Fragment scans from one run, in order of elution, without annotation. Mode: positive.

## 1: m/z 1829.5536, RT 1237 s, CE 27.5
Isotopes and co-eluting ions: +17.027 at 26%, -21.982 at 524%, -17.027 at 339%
# m/z,Intensity %
135.1171,11
147.1163,10
265.2516,12
291.2900,12
305.9900,14
313.2750,15
339.2926,23
345.5896,11
400.8844,11
575.5072,23
577.5203,100
603.5353,86
625.5147,22
649.5209,16

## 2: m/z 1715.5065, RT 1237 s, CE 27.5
# m/z,Intensity %
313.2748,6
339.2919,5
575.5040,7
577.5189,14
578.5271,6
599.5034,14
600.5067,5
621.4915,10
647.5065,11
648.5109,6
834.7554,17
835.7619,8
903.7435,100
904.7460,71

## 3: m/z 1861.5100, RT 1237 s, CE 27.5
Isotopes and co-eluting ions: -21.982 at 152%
# m/z,Intensity %
135.1167,11
603.5345,21
604.5399,13
625.5197,16
649.5198,13
929.7641,57
930.7701,30
953.7567,100
954.7556,43
979.7714,24
980.7824,17
1264.6486,11
1469.5392,14
1550.0548,13

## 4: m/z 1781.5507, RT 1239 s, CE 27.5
# m/z,Intensity %
133.1017,11
135.1171,18
203.1799,23
265.2533,23
269.2270,14
313.2775,12
339.2898,39
575.5055,83
577.5217,52
578.5251,25
601.5215,14
603.5359,100
625.5188,36
651.5367,19

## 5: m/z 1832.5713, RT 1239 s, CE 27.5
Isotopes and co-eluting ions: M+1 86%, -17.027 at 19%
# m/z,Intensity %
133.1011,20
135.1170,20
203.1799,34
265.2542,24
287.2373,19
339.2912,71
575.5063,31
577.5229,57
578.5258,24
601.5214,20
603.5376,100
604.5419,34
625.5183,51
651.5377,34

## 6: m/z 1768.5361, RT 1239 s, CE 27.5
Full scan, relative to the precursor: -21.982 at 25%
# m/z,Intensity %
339.2915,12
575.5084,13
577.5246,21
587.5071,12
589.5226,19
590.5283,12
591.5388,11
599.5020,16
601.5314,11
603.5403,12
625.5278,12
673.5281,15
955.7748,100
956.7797,59

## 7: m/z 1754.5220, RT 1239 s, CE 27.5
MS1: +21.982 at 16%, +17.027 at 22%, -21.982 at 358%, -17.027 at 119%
# m/z,Intensity %
203.1799,22
239.2359,17
313.2754,40
339.2935,19
551.5110,20
552.5151,20
575.5079,51
577.5199,100
578.5231,29
599.5074,39
603.5328,25
623.5093,16
625.5244,15
854.7358,20

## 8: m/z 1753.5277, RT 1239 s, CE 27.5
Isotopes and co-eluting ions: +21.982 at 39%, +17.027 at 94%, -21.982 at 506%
# m/z,Intensity %
169.7751,14
182.8577,15
203.1781,18
267.6050,14
313.2744,21
444.9554,24
551.5084,38
575.5085,28
577.5228,100
787.9438,19
853.7308,37
854.7368,24
941.7675,25
1398.2135,22

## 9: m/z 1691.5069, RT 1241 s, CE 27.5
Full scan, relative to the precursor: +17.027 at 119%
# m/z,Intensity %
570.5455,6
575.5052,9
576.5085,6
577.5204,5
592.5308,9
597.4881,12
598.4897,5
599.5035,5
601.5214,6
623.5027,11
834.7567,38
835.7606,22
879.7438,100
880.7474,67

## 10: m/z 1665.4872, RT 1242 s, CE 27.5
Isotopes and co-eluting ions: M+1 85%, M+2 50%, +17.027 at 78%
# m/z,Intensity %
523.4749,6
545.4609,6
549.4880,9
570.5509,7
571.4716,7
575.5060,8
577.5231,6
592.5306,11
597.4842,5
794.3818,5
834.7548,62
853.7269,100
854.7373,7
868.9091,5

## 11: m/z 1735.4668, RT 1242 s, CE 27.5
# m/z,Intensity %
121.1016,14
123.1172,14
135.1173,13
265.2534,17
575.5055,62
576.5087,94
577.5159,100
578.5228,84
579.5274,41
601.5209,60
602.5244,94
603.5296,73
604.5362,39
605.5429,18

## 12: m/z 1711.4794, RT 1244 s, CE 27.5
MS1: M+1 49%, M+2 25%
# m/z,Intensity %
575.5047,16
576.5087,7
577.5188,9
578.5221,4
597.4869,22
598.4899,8
599.5036,10
601.5211,8
623.5017,13
624.5068,4
853.7280,67
854.7322,37
879.7436,100
880.7476,57

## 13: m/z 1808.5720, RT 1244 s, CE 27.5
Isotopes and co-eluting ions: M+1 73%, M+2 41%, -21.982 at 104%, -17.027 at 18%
# m/z,Intensity %
133.1012,13
135.1172,22
149.1326,12
203.1799,14
265.2535,30
339.2912,21
575.5056,35
577.5205,89
578.5233,25
601.5206,100
602.5248,33
603.5369,97
604.5405,33
651.5381,37

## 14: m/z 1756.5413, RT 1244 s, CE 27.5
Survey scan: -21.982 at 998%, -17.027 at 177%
# m/z,Intensity %
121.1011,13
135.1169,9
203.1797,10
265.2530,13
313.2761,11
339.2917,9
575.5056,49
576.5110,8
577.5215,63
578.5242,20
601.5215,100
602.5266,7
603.5345,40
625.5215,9

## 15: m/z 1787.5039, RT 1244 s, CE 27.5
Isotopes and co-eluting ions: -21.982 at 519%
# m/z,Intensity %
135.1171,10
265.2538,16
577.5168,10
601.5209,69
602.5251,100
603.5312,86
604.5379,62
605.5430,31
630.5513,11
879.7438,18
880.7414,10
905.7645,9
929.7606,53
930.7637,37

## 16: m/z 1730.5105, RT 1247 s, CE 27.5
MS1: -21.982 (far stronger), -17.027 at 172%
# m/z,Intensity %
135.1172,18
141.7074,12
286.7526,18
356.4688,19
370.8276,20
575.5061,100
577.5237,77
601.5246,93
1027.0682,26

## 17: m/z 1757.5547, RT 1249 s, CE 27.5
# m/z,Intensity %
121.1016,8
123.1172,7
135.1173,8
263.2376,11
265.2532,12
575.5052,46
576.5082,15
577.5207,43
578.5242,15
599.5055,14
601.5208,100
602.5242,36
603.5363,58
604.5399,18

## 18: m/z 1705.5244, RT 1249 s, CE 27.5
# m/z,Intensity %
123.1172,6
239.2374,9
263.2379,8
265.2537,6
313.2742,5
549.4899,7
551.5053,29
552.5084,11
575.5053,100
576.5087,37
577.5206,48
578.5242,16
601.5205,43
602.5244,17

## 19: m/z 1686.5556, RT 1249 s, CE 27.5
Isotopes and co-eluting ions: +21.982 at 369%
# m/z,Intensity %
225.2227,12
265.2516,16
523.4785,30
524.4806,16
570.5481,85
571.5533,33
575.5055,85
576.5115,39
577.5195,87
578.5244,29
601.5206,100
602.5267,42
854.7341,26
855.7352,20

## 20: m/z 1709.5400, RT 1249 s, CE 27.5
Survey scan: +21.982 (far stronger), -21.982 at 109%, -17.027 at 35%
# m/z,Intensity %
123.1170,11
551.5035,19
552.5103,26
553.5122,15
575.5060,56
576.5091,100
577.5143,86
578.5202,58
579.5278,29
601.5201,27
602.5245,43
603.5290,30
853.7309,12
879.7403,15

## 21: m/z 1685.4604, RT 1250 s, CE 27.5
# m/z,Intensity %
551.5078,9
573.4866,9
575.5080,22
576.5060,7
577.5146,10
597.4874,24
598.4896,11
601.5104,7
827.7096,10
828.7095,8
853.7261,100
854.7322,67
879.7396,22
880.7511,20

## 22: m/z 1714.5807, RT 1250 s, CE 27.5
# m/z,Intensity %
571.5564,26
598.4949,28
599.4995,31
601.5223,41
602.5296,37
603.5353,41
604.5388,40
854.7332,58
855.7327,68
856.7372,43
879.7477,26
880.7474,89
881.7509,100
882.7632,55

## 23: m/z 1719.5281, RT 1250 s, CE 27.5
# m/z,Intensity %
121.1014,8
123.1167,12
135.1169,9
263.2393,8
265.2536,13
551.5065,9
563.5057,55
575.5041,100
577.5211,94
589.5205,45
601.5201,74
603.5385,35
906.7697,13
907.7627,9

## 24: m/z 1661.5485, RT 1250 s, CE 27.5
# m/z,Intensity %
117.0577,23
145.8568,30
286.3530,38
291.8508,37
327.8969,44
382.5214,45
551.5026,79
570.5501,75
575.5058,100
1109.1716,52
1622.4773,60

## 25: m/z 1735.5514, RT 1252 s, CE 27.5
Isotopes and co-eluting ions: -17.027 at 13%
# m/z,Intensity %
121.1011,12
263.2367,16
265.2523,14
575.5049,57
576.5091,85
577.5175,100
578.5226,81
579.5266,51
601.5201,63
602.5241,92
603.5292,64
604.5354,29
605.5425,12
879.7444,48

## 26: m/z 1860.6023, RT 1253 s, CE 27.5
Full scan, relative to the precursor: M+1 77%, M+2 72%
# m/z,Intensity %
135.1168,55
135.7137,29
145.1002,31
246.4422,45
417.4606,47
534.3934,49
601.5223,52
603.5401,100
605.5545,84
631.5662,68
649.5175,54
651.5338,56
659.9067,51
773.8273,57

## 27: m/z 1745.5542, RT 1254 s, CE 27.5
# m/z,Intensity %
135.1172,19
265.2533,21
563.5049,25
575.5051,79
576.5100,23
577.5209,66
578.5229,19
589.5209,66
590.5247,22
591.5348,38
601.5203,100
602.5237,33
603.5366,62
604.5397,20

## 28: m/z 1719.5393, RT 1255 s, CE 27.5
# m/z,Intensity %
265.2534,17
551.5057,16
563.5042,58
565.5220,13
575.5045,100
576.5117,30
577.5203,69
578.5239,30
589.5207,39
590.5283,18
601.5192,78
602.5260,23
603.5363,43
604.5408,15

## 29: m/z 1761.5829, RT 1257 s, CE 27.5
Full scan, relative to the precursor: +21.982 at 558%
# m/z,Intensity %
255.2390,31
263.2384,35
301.6239,29
462.2242,30
576.5068,41
577.5201,89
578.5231,40
589.5233,72
591.5406,57
601.5217,42
602.5264,87
603.5346,100
604.5460,76
1074.7104,36

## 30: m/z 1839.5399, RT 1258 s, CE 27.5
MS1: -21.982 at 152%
# m/z,Intensity %
178.4495,31
185.3857,35
241.6499,32
252.5343,31
360.0768,34
573.0750,38
583.2792,43
603.5333,55
678.3602,40
905.7516,51
955.7726,100
956.7951,61
979.6573,47
983.2411,46

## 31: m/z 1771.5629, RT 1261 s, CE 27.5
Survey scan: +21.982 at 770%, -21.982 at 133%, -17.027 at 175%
# m/z,Intensity %
600.5023,14
601.5062,14
604.5372,17
626.5217,26
627.5304,30
882.7712,48
883.7621,67
884.7712,68
885.7748,18
907.7814,26
908.7802,70
909.7775,100
910.7881,53
911.7802,21

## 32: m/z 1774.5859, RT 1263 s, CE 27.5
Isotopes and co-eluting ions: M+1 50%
# m/z,Intensity %
123.1167,17
135.1167,21
265.2519,15
577.5182,82
578.5253,28
589.5231,19
591.5377,24
599.5078,29
601.5222,32
603.5379,100
604.5428,36
615.5391,33
617.5546,59
618.5602,22

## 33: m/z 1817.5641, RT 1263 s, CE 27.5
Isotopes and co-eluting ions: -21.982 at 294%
# m/z,Intensity %
265.2542,34
602.5271,24
603.5347,84
604.5386,72
605.5469,50
629.5561,21
630.5624,52
631.5636,46
633.5727,22
907.7715,61
931.7811,100
932.7823,48
957.7896,64
958.7996,50

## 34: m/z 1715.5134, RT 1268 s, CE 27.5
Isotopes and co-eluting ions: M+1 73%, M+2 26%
# m/z,Intensity %
551.5068,6
573.4854,6
577.5211,20
578.5250,8
599.5024,25
600.5061,10
603.5359,8
625.5191,15
855.7438,67
856.7474,37
881.7598,100
882.7632,67
907.7773,13
908.7761,8

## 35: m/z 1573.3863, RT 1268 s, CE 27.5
# m/z,Intensity %
109.1009,6
123.1168,4
135.1166,4
239.2376,3
265.2519,9
575.5056,9
577.5207,100
577.6143,4
579.5403,8
603.5367,62

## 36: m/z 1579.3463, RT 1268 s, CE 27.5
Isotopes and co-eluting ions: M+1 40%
# m/z,Intensity %
293.6527,5
327.0491,5
533.6891,5
541.2379,6
572.6470,5
577.5206,11
578.5262,10
599.5058,14
600.5027,8
603.5349,9
625.5196,13
881.7594,99
882.7642,100
977.7638,6

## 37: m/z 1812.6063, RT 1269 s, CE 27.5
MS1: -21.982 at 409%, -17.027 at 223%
# m/z,Intensity %
135.1173,17
145.1001,13
203.1809,14
265.2535,13
269.2273,14
554.7377,17
577.5259,34
578.5222,19
601.5178,26
603.5394,100
604.5422,17
605.5551,58
606.5573,28
631.5643,21

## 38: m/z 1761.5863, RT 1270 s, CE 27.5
# m/z,Intensity %
123.1174,6
135.1175,7
265.2535,15
575.5067,12
577.5209,58
578.5242,16
579.5366,8
601.5217,26
602.5247,9
603.5366,100
604.5398,34
605.5526,25
606.5559,9
629.5497,10

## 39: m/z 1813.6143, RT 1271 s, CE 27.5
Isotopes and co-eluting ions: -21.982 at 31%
# m/z,Intensity %
222.6968,23
230.9627,27
271.2157,32
297.2492,25
601.5280,37
603.5369,100
629.5439,51
838.2120,36

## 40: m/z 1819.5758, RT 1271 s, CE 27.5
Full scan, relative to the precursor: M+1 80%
# m/z,Intensity %
157.2109,10
164.0524,12
243.6222,11
312.6667,13
440.1956,16
907.7775,48
908.7804,28
933.7835,100
934.7934,32
959.8129,26

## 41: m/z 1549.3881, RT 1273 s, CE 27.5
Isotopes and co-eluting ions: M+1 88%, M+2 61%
# m/z,Intensity %
109.1012,6
135.1171,5
239.2371,7
247.2440,4
265.2535,11
313.2749,4
575.5060,26
577.5209,100
579.5409,18
603.5358,76
603.6255,6
1023.8177,4
1165.9225,4
1342.7743,4

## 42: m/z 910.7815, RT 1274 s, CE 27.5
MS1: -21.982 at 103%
# m/z,Intensity %
71.0858,26
85.1014,25
91.9483,15
91.9542,20
93.0703,8
95.0858,15
130.1535,7
203.8303,7
588.8912,9
606.5414,10
627.5266,8
905.5942,10
910.7823,100

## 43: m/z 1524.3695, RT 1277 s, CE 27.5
# m/z,Intensity %
159.9570,33
175.4847,30
323.0889,35
551.5063,88
577.5199,100
1378.2449,41

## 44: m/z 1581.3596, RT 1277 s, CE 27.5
# m/z,Intensity %
171.0006,12
171.1775,10
208.9822,14
214.6253,12
236.6646,13
253.0063,13
307.1835,15
408.6480,15
588.7074,15
670.3539,16
907.0219,19
907.7707,82
908.7784,100
1461.8990,20

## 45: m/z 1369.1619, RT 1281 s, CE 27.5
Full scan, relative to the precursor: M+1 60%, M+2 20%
# m/z,Intensity %
147.1180,3
327.2302,88
328.2339,20
369.3532,4
695.5765,100
696.5795,96

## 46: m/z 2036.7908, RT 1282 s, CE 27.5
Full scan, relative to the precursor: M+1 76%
# m/z,Intensity %
147.1172,10
149.1329,3
161.1330,11
175.1481,5
203.1796,4
215.1798,4
233.2272,4
243.2117,5
257.2271,4
259.2426,4
273.2581,3
287.2755,4
369.3525,100
370.3558,14

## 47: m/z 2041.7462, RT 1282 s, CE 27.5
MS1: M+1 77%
# m/z,Intensity %
327.2303,42
328.2342,3
369.3528,5
695.5762,100
696.5798,25

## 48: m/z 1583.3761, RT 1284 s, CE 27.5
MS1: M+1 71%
# m/z,Intensity %
352.5606,4
577.5247,4
603.5400,7
605.5493,7
625.5179,7
626.5192,4
627.5355,12
883.7763,7
884.7720,7
909.7919,100
909.9765,4
910.7940,89
1155.5486,5
1561.5225,5

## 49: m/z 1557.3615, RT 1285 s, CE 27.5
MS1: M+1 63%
# m/z,Intensity %
172.4652,3
346.8232,5
353.5450,5
379.5172,4
577.5256,8
578.5314,6
579.5394,11
599.5056,12
605.5655,7
627.5315,9
858.7621,8
883.7750,94
884.7784,100

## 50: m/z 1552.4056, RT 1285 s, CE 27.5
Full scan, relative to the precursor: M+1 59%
# m/z,Intensity %
239.2371,13
344.7335,14
367.1064,14
552.5280,15
553.7759,17
577.5215,100
578.5190,26
579.5367,85
580.5422,59
605.5474,71
606.5601,66
615.5616,15
916.8989,16
1018.6160,18

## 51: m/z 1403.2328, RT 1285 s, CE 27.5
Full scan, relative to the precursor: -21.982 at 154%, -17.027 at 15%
# m/z,Intensity %
100.9394,13
161.1332,29
181.1046,14
279.2790,15
369.3533,100
383.3672,23
407.8658,16
658.6270,16
792.6812,20
1204.5846,17

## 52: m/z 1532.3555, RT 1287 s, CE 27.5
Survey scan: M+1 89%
# m/z,Intensity %
144.4705,5
184.7494,4
250.7691,4
264.1048,4
364.0113,4
493.3739,5
577.5206,11
599.5059,12
601.5184,10
627.5350,7
632.3094,4
883.7777,100
909.7850,18
1352.8750,5

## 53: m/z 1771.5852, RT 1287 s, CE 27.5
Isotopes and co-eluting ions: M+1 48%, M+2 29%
# m/z,Intensity %
127.5385,12
255.8139,19
274.4639,19
328.1094,18
402.2030,23
653.8882,23
883.7717,46
909.7993,100
910.7925,41
983.4105,27
1313.3485,28

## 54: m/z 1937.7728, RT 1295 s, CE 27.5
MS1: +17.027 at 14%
# m/z,Intensity %
135.1172,6
147.1174,10
149.1333,4
161.1331,10
175.1487,7
189.1646,3
215.1802,4
233.2272,3
243.2117,6
257.2271,3
259.2428,4
287.2741,3
369.3527,100
370.3559,13

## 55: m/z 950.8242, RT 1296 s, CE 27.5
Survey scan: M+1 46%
# m/z,Intensity %
71.0858,11
81.0702,9
83.0856,9
91.9506,15
95.0860,12
109.1015,9
123.1166,10
179.8859,7
379.2528,8
440.2643,7
445.1260,7
466.3448,7
883.8823,8
950.8279,100

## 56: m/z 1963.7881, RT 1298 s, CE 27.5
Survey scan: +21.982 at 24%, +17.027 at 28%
# m/z,Intensity %
135.1173,7
147.1173,11
149.1330,4
161.1330,10
175.1487,5
189.1644,4
203.1800,3
215.1802,4
233.2272,4
243.2113,6
259.2430,4
287.2748,4
369.3527,100
370.3559,13

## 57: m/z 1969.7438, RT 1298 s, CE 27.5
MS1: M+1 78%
# m/z,Intensity %
303.2303,35
304.2338,3
369.3523,10
370.3565,8
671.5762,100
672.5795,23

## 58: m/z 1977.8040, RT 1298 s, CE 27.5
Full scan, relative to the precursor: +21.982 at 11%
# m/z,Intensity %
147.1172,13
149.1328,5
161.1331,14
175.1486,8
189.1647,4
203.1802,5
215.1799,4
243.2113,8
257.2277,5
287.2745,4
369.3527,100
370.3556,15
383.3683,44
384.3722,5

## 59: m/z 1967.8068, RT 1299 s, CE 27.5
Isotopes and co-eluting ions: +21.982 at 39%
# m/z,Intensity %
135.1173,11
147.1172,15
149.1332,7
161.1331,18
175.1490,7
189.1643,7
203.1797,6
215.1796,6
243.2111,9
369.3527,100
370.3561,56
371.3593,13
383.3686,27
384.3707,8

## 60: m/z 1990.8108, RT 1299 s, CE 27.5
# m/z,Intensity %
147.1171,11
149.1330,5
161.1325,11
175.1484,7
215.1801,6
229.1951,4
243.2118,7
257.2277,6
287.2743,5
369.3527,100
370.3552,27
383.3686,30
853.8328,4
935.9249,4

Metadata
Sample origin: Mus musculus
Instrument: Thermo Q Exactive Orbitrap
Medium: control diet
Material: blood plasma
Treatment: vehicle
This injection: chromatography: Reversed phase; Thermo Acclaim C30 (150 x 2.1mm,3um); diet: ctrl; sample source: Plasma
Dataset: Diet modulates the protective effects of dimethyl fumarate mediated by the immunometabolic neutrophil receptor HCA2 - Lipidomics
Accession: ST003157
